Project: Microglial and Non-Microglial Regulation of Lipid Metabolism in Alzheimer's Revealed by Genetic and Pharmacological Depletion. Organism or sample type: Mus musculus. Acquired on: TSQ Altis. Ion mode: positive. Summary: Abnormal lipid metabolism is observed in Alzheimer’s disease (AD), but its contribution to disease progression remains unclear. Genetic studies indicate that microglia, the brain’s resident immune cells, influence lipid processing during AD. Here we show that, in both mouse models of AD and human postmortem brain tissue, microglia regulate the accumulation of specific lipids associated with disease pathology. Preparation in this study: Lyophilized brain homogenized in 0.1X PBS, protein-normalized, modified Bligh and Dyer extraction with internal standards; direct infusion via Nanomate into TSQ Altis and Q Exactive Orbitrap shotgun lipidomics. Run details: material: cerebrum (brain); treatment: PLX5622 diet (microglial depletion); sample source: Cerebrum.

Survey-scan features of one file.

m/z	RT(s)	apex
956.2	337	2.6e5
946.2	337	2.4e5
952.2	337	2.4e5
989.7	337	2.3e5
670.2	337	1.8e5
983.9	337	2.7e5
954.3	337	2.5e5
922.9	337	2.3e5
985.9	337	2.1e5
963.3	337	1.9e5
948.3	338	2.5e5
907.8	338	2.5e5
704.0	338	2.4e5
627.5	338	2.1e5
649.1	338	2.0e5
636.5	338	1.7e5
960.0	339	2.6e5
875.3	339	2.5e5
921.2	339	2.4e5
974.7	340	2.6e5
909.9	340	2.2e5
638.8	340	2.2e5
928.9	340	2.1e5
993.3	340	2.0e5
903.3	341	2.4e5
886.3	341	2.4e5
953.8	341	2.4e5
922.1	341	2.3e5
995.6	341	2.2e5
887.1	341	2.2e5
641.2	341	2.1e5
980.7	342	2.7e5
645.1	342	2.6e5
982.1	342	2.6e5
635.4	342	1.9e5
607.9	342	1.1e5
939.5	343	2.5e5
979.8	343	2.3e5
613.5	343	1.9e5
985.3	343	1.8e5
643.0	343	1.4e5
970.8	344	2.5e5
987.3	344	2.4e5
668.4	344	2.2e5
658.4	344	2.2e5
637.1	344	2.1e5
614.6	344	2.0e5
665.4	344	1.7e5
954.6	345	2.5e5
910.3	345	2.0e5
664.6	345	1.9e5
995.1	345	1.7e5
869.3	345	2.5e5
876.1	345	2.4e5
998.1	345	2.4e5
932.0	345	2.4e5
991.2	345	2.1e5
635.0	345	1.9e5
645.8	345	1.9e5
648.0	345	1.3e5
919.6	346	2.7e5
912.1	346	2.5e5
669.0	346	2.4e5
607.5	346	2.2e5
608.4	346	1.7e5
866.2	347	2.6e5
957.4	347	2.6e5
686.7	347	2.5e5
949.8	347	2.4e5
965.8	347	2.3e5
947.2	347	2.3e5
640.0	347	1.8e5
642.2	347	1.8e5
929.7	348	2.6e5
913.0	349	2.6e5
907.6	349	2.4e5
625.7	349	2.2e5
626.7	349	1.7e5
881.2	349	2.6e5
890.0	349	2.4e5
606.1	349	1.7e5
940.4	350	2.6e5
904.2	350	2.4e5
936.3	350	2.4e5
998.6	351	2.6e5
639.3	351	2.5e5
859.8	351	2.5e5
974.4	351	2.4e5
936.7	351	2.3e5
648.3	351	2.3e5
616.3	351	2.1e5
627.1	351	2.0e5
977.1	352	2.6e5
993.6	352	2.5e5
927.2	352	2.5e5
667.2	352	2.5e5
984.6	352	2.4e5
867.2	352	2.0e5
660.3	352	2.0e5
618.1	352	1.7e5
966.3	353	2.6e5
976.8	353	2.4e5
665.6	353	1.7e5
948.2	354	2.3e5
965.5	354	2.2e5
950.2	354	1.8e5
642.8	354	1.6e5
644.8	354	1.4e5
982.6	354	2.5e5
991.5	354	2.4e5
637.6	354	2.0e5
652.1	354	2.0e5
950.7	355	2.5e5
996.4	355	2.3e5
907.0	355	2.1e5
649.4	355	2.1e5
916.4	356	2.5e5
871.3	356	2.3e5
669.8	356	2.2e5
671.7	356	2.1e5
987.2	356	2.0e5
963.3	356	2.0e5
884.2	357	2.7e5
899.2	357	2.6e5
933.6	357	2.4e5
920.9	357	2.1e5
992.8	357	2.1e5
953.5	357	2.0e5
958.9	358	2.5e5
990.4	358	2.5e5
609.5	358	2.2e5
928.9	358	2.6e5
984.5	358	2.6e5
706.8	358	2.5e5
940.6	358	2.4e5
921.9	358	2.3e5
676.8	358	1.8e5
901.4	359	2.7e5
989.9	359	2.5e5
968.3	359	2.5e5
663.0	359	2.2e5
967.5	359	1.9e5
865.4	360	2.7e5
962.4	360	2.6e5
609.9	360	2.4e5
626.3	360	2.4e5
613.4	360	2.4e5
931.1	360	2.4e5
979.9	360	2.2e5
612.5	360	1.9e5
607.1	360	1.9e5
648.1	360	1.5e5
622.7	360	1.4e5
964.7	361	2.4e5
607.5	361	2.2e5
638.8	361	1.9e5
609.2	361	1.9e5
613.1	362	2.3e5
925.2	362	2.3e5
614.8	362	2.3e5
926.3	362	2.5e5
606.1	362	1.9e5
607.9	362	1.9e5
976.5	363	2.4e5
981.1	363	2.4e5
986.3	363	2.2e5
688.2	365	2.7e5
959.7	365	2.5e5
887.0	365	2.4e5
991.9	365	2.3e5
876.0	365	2.2e5
634.1	365	2.1e5
971.8	366	2.5e5
931.6	366	2.3e5
889.8	366	2.2e5
657.6	366	2.4e5
909.0	366	2.2e5
641.7	366	2.0e5
627.5	367	2.7e5
978.1	367	2.3e5
991.1	367	2.0e5
643.5	367	1.7e5
618.8	367	1.7e5
904.9	368	2.6e5
950.8	368	2.6e5
908.2	368	2.1e5
933.1	368	2.0e5
952.0	369	2.6e5
883.1	369	2.5e5
958.5	369	2.4e5
666.6	369	2.1e5
703.1	369	2.0e5
984.0	370	2.3e5
728.0	370	2.1e5
634.4	370	1.7e5
663.4	370	2.6e5
667.4	370	2.4e5
919.9	370	2.2e5
878.1	371	2.7e5
686.7	371	2.0e5
605.7	371	1.4e5
678.8	372	2.0e5
919.2	372	1.9e5
859.4	373	2.6e5
880.3	373	2.4e5
927.2	373	2.0e5
669.2	374	2.4e5
649.1	374	1.9e5
615.9	374	2.1e5
612.1	374	2.0e5
609.4	374	2.0e5
607.5	375	2.1e5
637.1	375	2.0e5
604.6	375	2.0e5
668.5	376	2.5e5
873.1	376	2.3e5
721.2	376	2.2e5
616.9	376	2.2e5
620.5	376	1.8e5
865.1	376	1.4e5
948.6	377	2.5e5
951.4	377	2.1e5
658.6	377	1.9e5
970.9	378	2.6e5
923.8	378	2.5e5
921.5	378	2.5e5
708.8	378	2.3e5
618.0	378	2.1e5
667.8	378	2.1e5
963.9	378	2.0e5
647.8	378	1.9e5
613.8	378	2.7e5
715.9	378	2.6e5
615.6	378	2.5e5
967.4	378	2.4e5
905.3	378	2.3e5
864.3	378	2.2e5
989.3	379	2.5e5
729.8	379	2.3e5
982.2	379	2.2e5
608.0	379	1.4e5
912.0	380	2.7e5
903.0	381	2.4e5
998.0	381	2.4e5
969.0	381	2.3e5
963.2	381	2.2e5
908.1	381	2.2e5
634.1	381	1.4e5
977.8	382	2.5e5
943.4	382	2.5e5
946.1	382	2.5e5
703.7	382	2.3e5
650.4	382	1.8e5
610.8	382	1.7e5
608.5	382	1.4e5
661.2	382	2.6e5
955.7	382	2.6e5
950.9	382	2.5e5
884.0	382	2.4e5
966.9	382	2.2e5
970.5	383	2.7e5
975.2	383	2.4e5
639.9	383	2.3e5
655.6	383	2.2e5
982.6	383	2.1e5
902.3	383	2.0e5
997.3	383	1.9e5
609.1	383	1.7e5
988.3	384	2.6e5
929.9	384	2.5e5
621.1	384	2.4e5
960.2	384	2.3e5
987.2	384	2.2e5
656.6	384	2.1e5
605.0	384	2.0e5
907.3	385	2.6e5
973.1	385	2.6e5
936.5	385	2.5e5
994.1	385	2.5e5
720.9	385	2.4e5
677.0	385	2.4e5
979.9	385	2.3e5
909.8	385	2.2e5
702.9	385	1.6e5
956.8	386	2.7e5
949.5	386	2.6e5
887.7	386	2.6e5
996.8	386	2.5e5
613.4	386	2.3e5
923.2	386	2.3e5
657.7	386	2.2e5
642.0	386	2.1e5
706.9	386	2.1e5
663.8	386	1.9e5
685.6	386	2.7e5
874.3	386	2.6e5
955.5	386	2.4e5
664.5	386	2.2e5
638.6	386	2.2e5
926.9	386	2.1e5
633.9	386	2.1e5
644.3	386	1.6e5
918.0	387	2.6e5
950.4	387	2.5e5
980.6	388	2.5e5
958.6	388	2.4e5
891.6	389	2.6e5
965.0	389	2.3e5
963.0	389	2.1e5
997.7	389	2.0e5
622.6	389	1.8e5
702.6	390	2.7e5
938.9	390	2.4e5
859.2	390	2.3e5
989.0	390	2.2e5
641.3	390	2.1e5
611.4	390	1.9e5
660.1	390	1.9e5
974.1	390	2.6e5
938.2	390	2.4e5
963.8	390	2.2e5
685.1	391	2.4e5
866.9	391	2.4e5
616.9	391	2.4e5
971.1	391	2.2e5
636.1	391	1.8e5
610.1	391	1.7e5
649.5	392	2.5e5
889.0	392	2.5e5
959.8	392	2.3e5
648.6	392	2.3e5
990.8	392	2.0e5
959.0	392	1.9e5
995.0	393	2.6e5
665.4	393	2.5e5
927.5	393	2.3e5
651.9	393	1.9e5
932.1	394	2.4e5
978.3	394	2.4e5
655.4	394	1.9e5
658.9	394	1.8e5
987.7	394	2.6e5
931.6	394	2.5e5
645.1	394	2.5e5
910.8	395	2.7e5
909.6	395	2.6e5
995.6	395	2.6e5
613.4	395	2.3e5
640.7	395	2.2e5
976.4	396	2.7e5
952.2	396	2.6e5
935.3	396	2.6e5
980.4	396	2.5e5
865.1	396	2.4e5
729.2	396	2.4e5
993.3	396	2.4e5
985.2	396	2.0e5
825.1	397	2.2e5
992.3	397	2.2e5
965.5	397	2.1e5
729.8	397	1.9e5
657.8	397	1.8e5
636.7	397	1.8e5
609.9	397	1.6e5
608.1	397	1.5e5
940.1	398	2.4e5
986.0	398	2.4e5
921.9	398	2.3e5
961.5	398	2.5e5
908.2	398	2.4e5
971.2	399	2.6e5
937.6	399	2.6e5
983.6	399	2.5e5
957.3	399	2.4e5
981.3	399	2.2e5
925.0	399	2.1e5
614.5	399	2.0e5
975.3	400	2.5e5
655.5	400	2.4e5
607.5	400	1.8e5
658.4	401	2.6e5
666.8	401	2.5e5
968.6	401	2.4e5
618.3	401	1.9e5
641.1	401	1.8e5
987.5	402	2.4e5
602.6	402	2.4e5
984.6	402	2.4e5
637.6	402	2.3e5
643.8	402	2.1e5
661.1	402	2.1e5
907.0	402	2.1e5
650.6	402	2.0e5
629.0	402	1.5e5
958.6	402	2.5e5
662.5	402	2.4e5
601.9	402	2.3e5
975.7	402	2.2e5
706.1	402	1.5e5
920.8	403	2.7e5
